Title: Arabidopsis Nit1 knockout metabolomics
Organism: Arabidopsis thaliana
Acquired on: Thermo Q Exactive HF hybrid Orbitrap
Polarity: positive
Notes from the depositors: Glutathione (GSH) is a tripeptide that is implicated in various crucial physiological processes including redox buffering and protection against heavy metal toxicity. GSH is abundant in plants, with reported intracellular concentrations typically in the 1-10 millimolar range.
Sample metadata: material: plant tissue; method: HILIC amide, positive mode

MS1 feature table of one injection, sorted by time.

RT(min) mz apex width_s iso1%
1.40 188.0201 1.7e6 2 -
1.40 168.1233 9.0e6 2 7
1.40 88.0758 3.5e6 5 -
1.40 89.0599 1.5e6 2 -
1.41 79.0213 9.0e6 1 3
1.41 194.0307 2.2e6 2 -
1.41 241.9732 1.4e6 2 -
1.42 146.0604 3.0e6 4 11
1.43 209.0776 1.4e6 2 -
1.44 88.0758 3.7e6 4 -
1.44 633.2927 1.5e6 5 37
1.45 144.9823 4.4e6 3 -
1.45 118.0864 2.7e6 2 5
1.46 100.0758 9.8e6 38 -
1.48 146.9805 2.2e6 4 -
1.50 88.0758 3.6e6 3 6
1.50 166.0357 2.5e6 3 5
1.50 322.0926 1.3e6 6 -
1.51 146.9805 7.7e6 2 -
1.52 191.0817 4.8e6 4 11
1.52 103.9556 1.7e6 2 -
1.52 121.9663 1.4e6 2 -
1.54 121.9663 2.5e6 3 -
1.54 470.2027 1.2e6 4 29
1.54 103.9557 3.6e6 3 -
1.54 105.9539 1.6e6 4 -
1.58 88.0758 3.5e6 5 -
1.58 116.0708 2.5e6 4 5
1.58 829.2325 1.3e6 14 43
1.61 151.0789 4.1e6 2 7
1.61 104.0707 3.4e6 3 4
1.61 174.1127 3.1e6 4 7
1.61 137.0633 1.3e6 3 6
1.64 535.1818 4.8e6 8 28
1.64 808.3032 3.9e6 10 42
1.64 88.0758 3.6e6 3 -
1.64 123.0476 1.4e6 3 5
1.65 96.0445 1.3e6 3 6
1.66 170.1178 4.0e6 4 10
1.67 139.0504 1.1e7 9 7
1.67 121.0398 6.0e6 9 6
1.71 225.1349 2.2e6 3 10
1.71 278.1504 1.3e6 6 17
1.72 206.1213 2.3e6 3 11
1.74 87.0555 3.1e6 3 4
1.75 146.0636 5.5e6 8 -
1.77 303.1344 3.7e6 5 15
1.79 88.0758 3.5e6 9 -
1.83 137.0631 1.2e7 1 8
1.83 147.0442 1.4e6 2 -
1.84 119.0527 1.7e6 3 6
1.87 202.1262 3.6e6 5 12
1.87 122.0966 1.7e6 15 -
1.88 118.0652 6.1e6 5 -
1.88 147.0442 5.3e6 6 9
1.88 91.0544 4.1e6 7 8
1.88 436.2093 2.8e6 7 20
1.88 179.0704 1.4e6 6 -
1.89 122.0966 4.8e6 3 9
1.89 144.1748 2.1e6 3 5
1.90 118.0653 3.9e6 5 14
1.91 123.0441 1.6e6 3 -
1.92 105.0336 2.3e6 3 11
1.93 133.1013 4.8e6 3 11
1.93 109.0432 4.2e6 7 -
1.93 137.0963 3.8e6 5 -
1.93 137.0599 3.5e6 7 8
1.93 109.0456 2.6e6 7 -
1.93 419.1554 2.1e6 7 21
1.93 67.0544 1.3e6 4 -
1.94 464.2130 1.0e7 7 22
1.94 225.0759 2.8e6 4 13
1.94 95.0493 2.3e6 4 6
1.94 180.1021 1.8e6 3 6
1.95 155.0704 8.7e6 4 8
1.95 105.0337 3.1e6 2 8
1.95 123.0442 2.9e6 3 9
1.96 168.0657 1.5e6 34 9
1.96 210.0975 2.0e6 4 -
1.96 388.2336 1.5e6 5 19
1.98 369.1913 4.5e6 5 20
1.99 223.1332 7.1e6 5 14
1.99 392.0748 3.5e6 4 18
1.99 146.0602 2.8e6 4 11
1.99 207.0768 2.7e6 4 11
1.99 174.0552 1.5e6 5 -
1.99 183.0655 1.5e6 6 11
1.99 146.9805 5.9e6 8 -
2.00 527.2688 2.6e6 6 -
2.00 376.1009 2.3e6 3 15
2.02 302.1602 6.5e6 4 14
2.02 179.0739 5.4e6 5 8
2.02 387.2019 5.4e6 6 21
2.02 161.0633 4.4e6 5 8
2.02 425.1578 4.2e6 5 -
2.02 149.0963 2.0e6 6 16
2.03 526.2654 8.3e6 6 -
2.03 165.1276 6.2e6 5 11
2.03 189.1276 4.5e6 6 15
2.03 183.1382 3.5e6 5 13
